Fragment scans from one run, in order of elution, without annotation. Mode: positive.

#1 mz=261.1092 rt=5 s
261.111 (100) 244.874 (5) 239.007 (6) 237.939 (11) 235.038 (5) 232.027 (5) 230.843 (5) 218.939 (5) 205.016 (5) 204.859 (6) 204.038 (8) 200.983 (5) 175.988 (6) 163.907 (11)

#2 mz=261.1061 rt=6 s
261.109 (100) 237.977 (4) 230.864 (3) 230.026 (7) 221.960 (4) 218.949 (4) 215.914 (6) 214.930 (4) 190.901 (4) 172.967 (6) 154.983 (5) 136.914 (4) 108.072 (3) 102.965 (4)

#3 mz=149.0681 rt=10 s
129.936 (54) 112.951 (43) 107.047 (43) 105.959 (43) 105.030 (100)

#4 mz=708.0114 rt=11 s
708.017 (58) 705.986 (100) 689.999 (12) 689.022 (10) 645.008 (16) 644.010 (35) 623.034 (10) 622.034 (19) 602.170 (11) 602.033 (37) 582.008 (15) 556.848 (11) 507.678 (11) 460.862 (11) 238.906 (10) 232.927 (18) 216.956 (17) 214.919 (21)

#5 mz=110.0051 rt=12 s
110.003 (66) 107.002 (6) 105.997 (7) 104.999 (79) 100.021 (58) 96.984 (28) 87.989 (17) 87.064 (9) 86.989 (97) 83.054 (12) 83.008 (17) 82.009 (100) 81.892 (6)

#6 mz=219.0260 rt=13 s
219.026 (100) 209.050 (26) 203.051 (11) 200.045 (61) 195.049 (7) 191.036 (41) 186.012 (8) 177.008 (16) 176.029 (9) 175.012 (9) 172.942 (7) 159.010 (7) 150.037 (11) 147.012 (26) 143.016 (9) 128.999 (13) 98.968 (9) 90.970 (22)

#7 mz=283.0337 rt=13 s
281.072 (5) 245.049 (4) 203.038 (9) 201.058 (8) 193.055 (14) 192.054 (100) 184.056 (7) 183.049 (30) 174.044 (6) 162.039 (6) 156.043 (7) 153.042 (5) 148.039 (4) 147.042 (7) 145.047 (5) 127.039 (4) 97.026 (6) 85.026 (4)

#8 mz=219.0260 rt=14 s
219.029 (100) 209.049 (20) 208.042 (11) 201.050 (7) 200.043 (59) 196.020 (6) 191.046 (12) 186.992 (6) 161.047 (7) 161.026 (15) 159.017 (6) 158.993 (5) 149.010 (8) 147.014 (5) 142.039 (6) 138.122 (6) 129.001 (6) 125.019 (6)

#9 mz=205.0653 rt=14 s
205.066 (100) 203.051 (21) 194.040 (7) 192.053 (4) 187.046 (6) 185.037 (18) 175.047 (3) 173.039 (8) 153.030 (3) 146.027 (4) 145.034 (3) 143.013 (3) 141.098 (5) 140.038 (3) 139.038 (3) 134.098 (3) 130.046 (8) 127.023 (3)

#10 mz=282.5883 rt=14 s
263.136 (7) 203.037 (6) 202.038 (7) 200.044 (19) 199.035 (9) 193.053 (21) 192.054 (100) 191.040 (7) 184.047 (14) 183.047 (36) 174.042 (14) 173.032 (4) 162.047 (6) 156.039 (5) 153.037 (8) 148.046 (5) 147.036 (6) 145.048 (6)

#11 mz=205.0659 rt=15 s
205.066 (100) 203.049 (8) 185.035 (15) 183.048 (8) 178.996 (8) 175.045 (10) 173.035 (13) 171.047 (9) 167.027 (7) 164.982 (14) 155.046 (8) 142.043 (12) 134.999 (8) 130.046 (13) 127.037 (9) 118.047 (11) 85.024 (9) 76.033 (11)

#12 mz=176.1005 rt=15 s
176.099 (41) 160.097 (3) 160.078 (3) 159.074 (100) 158.073 (8) 157.110 (2) 156.033 (2) 149.017 (2) 147.032 (3) 137.029 (2) 133.094 (3) 130.090 (7) 116.067 (7) 115.083 (7) 114.049 (3) 113.068 (10) 112.071 (3) 112.038 (2)

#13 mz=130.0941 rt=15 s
130.095 (100) 119.012 (4) 113.087 (7) 112.083 (57) 111.049 (2) 110.008 (5) 102.052 (4) 102.021 (4) 101.075 (3) 101.004 (3) 85.022 (4) 84.039 (51) 83.054 (6) 78.993 (3)

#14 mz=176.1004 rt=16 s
165.037 (20) 164.029 (8) 160.075 (12) 159.965 (5) 159.073 (100) 158.076 (8) 157.051 (5) 156.035 (11) 140.069 (5) 134.019 (6) 130.957 (6) 130.084 (9) 130.046 (5) 128.020 (12) 113.067 (7) 112.075 (8) 86.053 (5) 85.025 (10)

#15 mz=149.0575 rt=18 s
149.055 (100) 132.995 (4) 131.067 (6) 131.044 (4) 130.093 (10) 114.964 (5) 113.034 (8) 105.029 (20) 102.050 (14) 102.026 (5) 94.037 (5) 84.041 (5) 80.989 (6)

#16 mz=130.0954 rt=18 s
130.092 (100) 128.023 (14) 113.080 (8) 112.083 (77) 111.967 (5) 106.992 (4) 101.002 (7) 85.044 (10) 85.022 (13) 84.075 (8) 84.046 (29)

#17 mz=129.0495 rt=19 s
129.049 (100) 119.014 (8) 113.961 (2) 112.082 (32) 110.975 (2) 110.092 (3) 110.065 (2) 101.013 (4) 88.070 (3) 84.040 (93)

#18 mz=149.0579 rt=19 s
149.057 (100) 139.013 (3) 130.051 (3) 125.013 (6) 112.021 (7) 105.033 (4) 104.041 (3) 102.050 (8) 86.056 (3) 85.023 (3) 84.957 (3) 84.037 (3)

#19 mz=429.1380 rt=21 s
429.134 (100) 427.103 (10) 416.910 (7) 410.100 (8) 392.168 (8) 346.031 (10) 318.818 (7) 302.089 (10) 298.061 (8) 267.082 (16) 245.027 (10) 242.989 (8) 242.062 (8) 230.107 (11) 190.997 (9) 182.086 (7) 165.980 (9) 133.044 (7)

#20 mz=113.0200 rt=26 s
113.019 (100) 100.938 (5) 93.016 (6) 90.942 (5) 88.947 (5) 85.023 (6)

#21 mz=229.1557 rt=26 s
229.155 (100) 213.093 (7) 196.077 (5) 194.080 (5) 193.120 (5) 186.956 (12) 184.058 (16) 184.036 (8) 181.950 (8) 163.939 (10) 163.002 (5) 159.020 (5) 157.981 (7) 154.090 (6) 149.058 (16) 142.088 (7) 111.075 (6) 105.934 (5)

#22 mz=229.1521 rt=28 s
229.156 (100) 211.963 (6) 211.056 (12) 207.018 (7) 204.968 (8) 193.036 (7) 186.957 (6) 184.059 (14) 181.949 (8) 171.030 (5) 166.042 (8) 159.026 (5) 149.062 (11) 142.087 (10) 105.031 (5) 104.074 (7) 86.052 (6) 86.030 (5)

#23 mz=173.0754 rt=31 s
173.078 (100) 165.042 (5) 161.015 (6) 154.991 (7) 154.964 (5) 150.974 (5) 146.960 (13) 141.956 (10) 139.031 (6) 137.020 (5) 136.018 (8) 133.047 (5) 128.947 (14) 127.035 (8) 112.072 (5) 111.018 (7) 105.936 (8) 105.027 (6)

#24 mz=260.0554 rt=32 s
236.002 (56) 230.915 (63) 227.145 (63) 219.017 (59) 217.979 (59) 216.124 (59) 215.094 (83) 206.158 (78) 201.100 (61) 201.079 (56) 191.019 (54) 184.075 (56) 173.012 (59) 171.064 (100) 162.990 (76) 151.936 (61) 143.031 (56) 130.999 (56)

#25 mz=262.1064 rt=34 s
255.908 (56) 246.139 (58) 237.020 (58) 233.068 (72) 216.102 (64) 202.867 (53) 200.126 (67) 198.960 (97) 197.048 (67) 189.051 (56) 187.023 (64) 174.089 (56) 165.048 (61) 158.992 (69) 157.996 (100) 156.981 (75) 155.034 (56) 123.112 (56)

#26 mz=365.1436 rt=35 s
348.165 (92) 309.067 (100) 308.888 (63) 295.066 (48) 291.961 (52) 291.076 (45) 285.036 (40) 283.030 (48) 280.995 (52) 275.066 (48) 259.051 (58) 251.046 (80) 237.840 (58) 209.087 (45) 160.987 (50) 151.105 (67) 128.929 (48)

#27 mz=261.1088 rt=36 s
261.111 (100) 259.116 (4) 253.068 (3) 250.074 (7) 239.012 (4) 229.066 (4) 227.161 (4) 223.048 (6) 223.013 (4) 215.028 (4) 214.930 (10) 209.058 (5) 197.000 (5) 186.079 (5) 155.022 (6) 151.920 (4) 144.092 (4) 86.093 (5)

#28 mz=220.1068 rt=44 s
220.106 (32) 211.995 (8) 209.062 (10) 205.058 (7) 204.062 (9) 200.933 (7) 187.042 (8) 178.085 (7) 177.118 (14) 177.002 (7) 176.116 (100) 165.993 (8) 158.017 (8) 156.955 (8) 144.101 (16) 136.951 (7) 95.052 (12) 83.081 (10)

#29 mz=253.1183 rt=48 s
253.121 (100) 236.999 (7) 235.953 (8) 234.111 (6) 223.017 (10) 218.927 (10) 217.082 (7) 212.003 (6) 207.060 (7) 195.944 (6) 189.011 (11) 185.152 (8) 183.104 (7) 181.913 (6) 169.066 (7) 141.949 (7) 141.058 (9) 139.052 (16)

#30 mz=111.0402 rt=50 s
111.039 (100) 105.009 (7) 100.030 (7) 96.004 (9) 88.949 (6) 87.001 (12)

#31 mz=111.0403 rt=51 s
111.040 (100) 108.015 (5) 99.008 (4) 96.005 (3) 87.000 (22) 83.018 (5)

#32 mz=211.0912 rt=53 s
195.126 (6) 191.901 (9) 168.937 (7) 167.959 (6) 154.960 (9) 149.058 (100) 134.902 (6) 105.028 (20)

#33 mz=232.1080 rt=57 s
232.110 (100) 227.970 (42) 215.028 (47) 208.943 (20) 201.047 (43) 188.119 (42) 187.024 (19) 163.974 (25) 146.959 (30) 144.087 (20) 123.077 (28) 109.061 (31) 99.043 (37) 95.057 (27)

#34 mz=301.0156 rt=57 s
301.015 (21) 249.039 (5) 241.027 (5) 229.001 (4) 223.055 (33) 222.859 (5) 222.059 (15) 221.058 (100) 220.869 (4) 215.054 (5) 204.008 (5) 187.027 (4) 186.085 (18) 185.081 (25) 171.067 (6) 157.075 (6) 157.052 (7) 154.999 (5)

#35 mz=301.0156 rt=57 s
301.016 (25) 276.994 (3) 269.027 (2) 249.968 (4) 240.011 (3) 223.060 (7) 222.059 (23) 221.117 (3) 221.059 (100) 214.920 (2) 204.028 (5) 186.990 (2) 186.089 (17) 185.080 (8) 184.072 (5) 170.065 (2) 167.109 (3) 150.979 (3)

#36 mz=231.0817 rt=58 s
231.084 (100) 203.928 (18) 202.996 (18) 202.067 (27) 190.965 (22) 189.123 (26) 188.115 (83) 186.082 (27) 178.996 (14) 177.944 (20) 167.035 (18) 163.008 (17) 146.956 (24) 131.972 (35) 123.962 (15) 116.001 (18) 95.056 (18) 92.983 (25)

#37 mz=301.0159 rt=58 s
301.016 (9) 293.977 (2) 274.016 (2) 253.999 (2) 223.056 (29) 222.061 (10) 221.058 (100) 205.035 (3) 186.090 (23) 185.104 (3) 185.081 (9) 174.052 (3) 172.992 (2) 169.061 (3) 169.019 (2) 166.979 (2) 164.919 (2) 157.081 (11)

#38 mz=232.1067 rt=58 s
232.104 (70) 221.023 (22) 215.088 (28) 209.076 (37) 208.944 (21) 203.940 (37) 188.120 (100) 187.026 (21) 181.036 (36) 169.086 (20) 168.911 (20) 148.989 (39) 141.012 (28) 135.942 (31) 94.057 (26)

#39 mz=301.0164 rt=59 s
301.018 (9) 299.159 (2) 258.965 (2) 224.051 (2) 223.056 (21) 222.061 (17) 221.058 (100) 215.057 (2) 206.030 (2) 205.036 (6) 204.034 (3) 191.062 (2) 186.087 (20) 185.083 (9) 169.062 (4) 166.993 (2) 157.082 (12)

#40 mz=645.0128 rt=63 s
622.883 (53) 573.757 (61) 547.053 (86) 528.927 (58) 514.909 (56) 510.539 (58) 494.004 (56) 480.419 (100) 457.037 (50) 434.494 (61) 420.921 (58) 415.998 (53) 365.129 (50) 324.804 (56) 320.833 (58) 306.901 (50) 299.107 (58) 266.903 (58)

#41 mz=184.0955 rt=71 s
184.094 (11) 177.980 (11) 177.948 (7) 168.122 (5) 166.087 (9) 162.964 (6) 160.973 (13) 159.967 (100) 142.959 (9) 141.956 (39) 139.071 (6) 139.034 (6) 137.088 (5) 132.969 (5) 115.979 (5) 113.957 (17) 98.060 (7) 90.943 (5)

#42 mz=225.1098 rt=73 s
225.109 (100) 220.990 (8) 209.164 (7) 206.074 (8) 203.007 (7) 201.012 (7) 196.917 (6) 189.061 (9) 182.951 (12) 169.084 (9) 166.071 (10) 164.994 (7) 161.015 (8) 151.003 (10) 141.953 (7) 136.071 (6) 127.109 (6) 90.901 (9)

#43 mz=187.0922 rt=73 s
187.093 (100) 181.947 (30) 170.041 (6) 168.073 (7) 163.940 (30) 159.059 (11) 156.021 (10) 145.927 (9) 143.993 (7) 141.958 (7) 141.084 (10) 135.940 (10) 127.063 (11) 111.078 (6) 105.931 (15)

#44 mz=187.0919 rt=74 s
187.093 (100) 181.949 (81) 170.973 (6) 163.939 (39) 162.964 (6) 159.964 (20) 154.964 (6) 146.963 (7) 145.933 (12) 141.966 (7) 128.947 (15) 123.941 (5) 118.952 (6) 118.938 (8) 106.947 (8) 105.930 (21) 98.972 (6) 97.061 (5)

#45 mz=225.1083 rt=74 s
225.108 (100) 223.037 (7) 209.148 (5) 208.063 (8) 207.065 (6) 203.038 (13) 202.971 (8) 200.977 (15) 183.961 (9) 132.957 (8) 129.991 (7) 103.035 (7) 93.068 (6)

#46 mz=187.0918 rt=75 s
187.094 (100) 181.951 (30) 168.077 (16) 163.940 (44) 163.108 (10) 159.961 (21) 153.028 (8) 146.996 (8) 146.957 (12) 145.933 (17) 135.935 (9) 127.073 (8) 123.941 (23) 122.971 (9) 118.940 (15) 113.015 (8) 104.963 (9) 96.049 (8)

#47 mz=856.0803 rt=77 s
791.053 (8) 741.880 (6) 731.707 (6) 693.715 (6) 693.237 (9) 669.975 (6) 644.005 (63) 643.932 (7) 618.544 (7) 607.432 (7) 580.297 (6) 551.195 (5) 472.953 (7) 370.899 (7) 236.058 (8) 235.059 (100) 233.078 (61) 211.982 (5)

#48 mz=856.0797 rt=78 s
775.292 (3) 743.267 (3) 740.887 (4) 699.439 (3) 661.999 (6) 645.030 (7) 644.010 (43) 624.396 (3) 614.036 (4) 592.713 (3) 536.862 (3) 454.395 (3) 405.742 (3) 239.090 (3) 236.060 (15) 235.057 (100) 234.080 (9) 233.078 (48)

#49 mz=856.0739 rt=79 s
767.893 (6) 742.132 (6) 688.957 (10) 687.459 (8) 656.870 (6) 645.059 (6) 645.012 (13) 644.087 (8) 644.054 (9) 644.003 (62) 634.920 (7) 547.821 (6) 497.956 (6) 437.043 (7) 240.066 (6) 236.063 (21) 235.057 (100) 233.079 (53)

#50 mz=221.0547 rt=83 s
221.058 (100) 218.981 (9) 216.970 (7) 212.137 (10) 204.063 (16) 203.103 (11) 196.962 (9) 196.930 (6) 196.910 (5) 186.090 (23) 185.079 (9) 169.977 (5) 169.056 (8) 105.036 (8) 84.955 (6)

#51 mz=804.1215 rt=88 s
731.940 (2) 645.010 (3) 644.006 (13) 607.257 (2) 606.932 (2) 547.939 (2) 546.121 (2) 542.943 (3) 462.819 (3) 185.104 (6) 184.101 (12) 183.098 (100)

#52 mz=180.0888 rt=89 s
180.089 (37) 171.084 (100) 168.088 (6) 166.053 (7) 162.078 (5) 161.126 (6) 159.086 (9) 145.016 (9) 144.053 (5) 143.104 (9) 141.950 (5) 141.032 (6) 135.047 (6) 127.002 (5) 118.043 (10) 116.986 (9) 101.017 (5) 85.058 (5)

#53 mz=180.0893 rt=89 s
180.090 (62) 171.120 (6) 171.083 (100) 162.080 (9) 159.085 (4) 157.974 (15) 154.093 (4) 153.072 (3) 151.073 (3) 146.979 (3) 144.059 (5) 143.099 (5) 142.073 (6) 140.961 (3) 129.972 (3) 123.010 (3) 118.043 (3) 97.098 (4)

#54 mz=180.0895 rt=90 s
180.089 (64) 178.091 (2) 172.082 (5) 171.084 (100) 168.086 (4) 162.079 (8) 157.972 (5) 144.059 (3) 143.106 (7) 125.092 (5) 105.029 (2)

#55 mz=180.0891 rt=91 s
180.089 (97) 171.085 (100) 162.076 (6) 161.058 (4) 158.034 (3) 153.069 (2) 144.061 (4) 143.100 (4) 139.955 (2) 137.021 (2) 127.043 (2) 125.093 (5) 118.041 (3) 115.035 (2)

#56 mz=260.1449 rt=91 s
243.031 (15) 232.000 (4) 231.079 (6) 231.041 (4) 217.078 (10) 217.010 (4) 215.035 (4) 200.977 (6) 188.983 (7) 180.090 (100) 171.082 (42) 169.032 (4) 159.031 (3) 143.103 (65) 141.052 (4) 132.950 (6) 125.092 (10) 86.091 (6)

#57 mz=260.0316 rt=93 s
243.029 (24) 241.071 (10) 214.029 (10) 199.063 (9) 188.989 (8) 187.100 (8) 181.049 (8) 180.088 (58) 180.063 (9) 174.971 (8) 171.086 (44) 146.974 (8) 143.103 (100) 132.098 (8) 125.095 (18) 123.042 (10) 116.998 (9) 86.948 (8)

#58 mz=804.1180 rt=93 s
711.065 (2) 645.012 (2) 644.062 (3) 644.010 (10) 571.974 (2) 551.537 (2) 494.817 (2) 398.042 (3) 185.109 (2) 184.101 (14) 183.099 (100) 180.108 (2)

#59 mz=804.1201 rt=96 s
701.011 (3) 683.274 (3) 646.882 (3) 644.014 (15) 623.028 (2) 602.032 (3) 597.905 (2) 596.913 (3) 589.870 (3) 552.966 (3) 519.138 (2) 513.078 (2) 478.896 (4) 425.907 (3) 301.107 (3) 185.092 (3) 184.099 (11) 183.098 (100)

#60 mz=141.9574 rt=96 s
136.946 (13) 131.971 (21) 130.055 (9) 125.093 (100) 118.043 (25) 112.945 (8) 109.038 (33) 107.946 (22) 107.083 (34) 106.938 (12) 99.943 (7) 97.967 (7) 97.094 (16) 97.059 (10) 90.943 (41) 88.927 (16) 85.059 (14) 74.947 (9)

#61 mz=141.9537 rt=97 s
141.954 (17) 132.055 (11) 131.972 (36) 130.966 (23) 130.051 (20) 125.095 (100) 118.941 (13) 118.042 (11) 114.979 (9) 113.959 (36) 107.085 (25) 99.077 (11) 97.963 (8) 97.098 (25) 90.942 (50) 89.020 (10) 88.926 (20) 85.059 (28)

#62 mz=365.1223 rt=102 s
347.007 (57) 340.391 (59) 336.864 (59) 331.105 (41) 320.115 (37) 319.179 (35) 303.078 (72) 292.969 (48) 288.315 (87) 284.088 (70) 283.028 (43) 280.919 (46) 272.878 (52) 244.100 (54) 243.090 (59) 195.025 (52) 175.974 (100)

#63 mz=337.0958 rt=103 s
335.163 (10) 319.007 (11) 312.010 (17) 295.930 (11) 281.025 (11) 275.170 (14) 271.067 (12) 257.045 (9) 256.100 (10) 254.892 (12) 245.066 (12) 234.017 (12) 197.000 (10) 181.083 (100) 166.077 (11) 133.053 (14) 128.983 (13) 125.059 (19)

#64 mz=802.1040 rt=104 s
739.961 (5) 687.686 (6) 680.870 (4) 674.868 (4) 663.228 (5) 645.025 (6) 644.009 (22) 622.034 (10) 618.346 (5) 606.312 (4) 584.326 (8) 423.755 (5) 183.100 (45) 182.085 (12) 181.082 (100) 181.052 (6) 179.077 (4) 83.014 (4)

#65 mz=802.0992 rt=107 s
732.980 (5) 702.315 (3) 686.528 (4) 662.609 (3) 655.478 (3) 644.039 (14) 644.005 (11) 642.888 (4) 637.818 (4) 634.451 (4) 622.036 (5) 609.031 (3) 185.043 (3) 184.101 (5) 183.096 (32) 183.056 (5) 181.083 (100) 143.101 (3)

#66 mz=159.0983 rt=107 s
153.952 (7) 146.953 (11) 142.094 (6) 141.955 (19) 141.090 (100) 136.954 (8) 128.953 (6) 127.009 (7) 123.076 (18) 117.927 (14) 113.104 (8) 106.991 (14) 105.932 (7) 99.075 (8) 97.059 (22) 84.934 (7) 83.046 (8) 81.066 (18)

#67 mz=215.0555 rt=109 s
215.056 (100) 213.111 (7) 212.100 (11) 208.920 (7) 195.911 (5) 186.051 (12) 178.029 (13) 177.001 (6) 161.079 (7) 149.056 (7) 135.072 (6) 131.932 (7) 130.119 (5) 116.987 (10) 95.077 (7)

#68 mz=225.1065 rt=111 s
225.109 (100) 220.909 (6) 207.019 (6) 203.059 (6) 201.978 (6) 197.009 (6) 194.081 (6) 191.141 (6) 180.046 (9) 159.966 (9) 150.053 (11) 141.952 (15) 134.955 (6) 134.019 (7) 128.951 (8) 113.959 (6) 105.031 (7)

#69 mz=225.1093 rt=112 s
225.108 (100) 210.151 (8) 207.093 (6) 203.051 (8) 192.053 (6) 185.978 (8) 184.965 (10) 169.091 (6) 165.053 (11) 161.969 (10) 159.968 (6) 155.075 (9) 143.999 (7) 139.036 (6) 127.110 (8) 112.953 (6) 93.065 (8) 83.046 (6)

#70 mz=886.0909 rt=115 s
845.792 (4) 769.894 (4) 764.562 (4) 715.964 (4) 683.815 (4) 650.192 (3) 645.009 (5) 644.018 (30) 631.546 (3) 622.025 (6) 591.173 (3) 572.566 (4) 523.379 (4) 266.077 (27) 265.138 (10) 265.066 (100) 265.011 (4) 262.058 (4)

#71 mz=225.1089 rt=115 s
225.108 (100) 219.962 (6) 207.057 (6) 203.984 (6) 200.975 (12) 197.122 (5) 196.921 (5) 193.050 (13) 191.091 (5) 160.076 (6) 158.986 (7) 155.971 (6) 152.938 (6) 143.999 (4) 134.092 (6) 125.089 (6) 105.068 (6) 105.041 (5)

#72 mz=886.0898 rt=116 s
757.544 (7) 700.925 (13) 668.421 (6) 645.021 (8) 644.017 (31) 632.294 (7) 622.010 (7) 583.107 (7) 530.220 (8) 494.145 (7) 463.046 (7) 265.140 (13) 265.069 (100) 265.026 (6) 264.095 (6) 263.067 (8) 261.111 (13) 257.061 (7)

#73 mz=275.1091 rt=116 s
275.111 (100) 262.067 (4) 259.119 (4) 258.961 (5) 244.176 (7) 242.014 (7) 238.017 (5) 237.112 (5) 223.061 (8) 219.873 (5) 213.007 (8) 205.056 (5) 204.057 (4) 182.067 (7) 172.040 (4) 164.977 (6) 157.963 (5) 105.034 (4)

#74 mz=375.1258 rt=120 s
375.127 (100) 373.220 (7) 371.119 (5) 349.092 (3) 344.056 (4) 333.063 (4) 331.953 (4) 324.998 (4) 313.124 (8) 309.949 (3) 298.873 (4) 277.044 (3) 248.111 (4) 231.074 (5) 213.905 (4) 196.990 (3) 189.053 (4) 149.056 (12)

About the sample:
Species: Homo sapiens
Instrument: maXis
This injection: clinical group: healthy; material: skin
Data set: DrugMetabolism
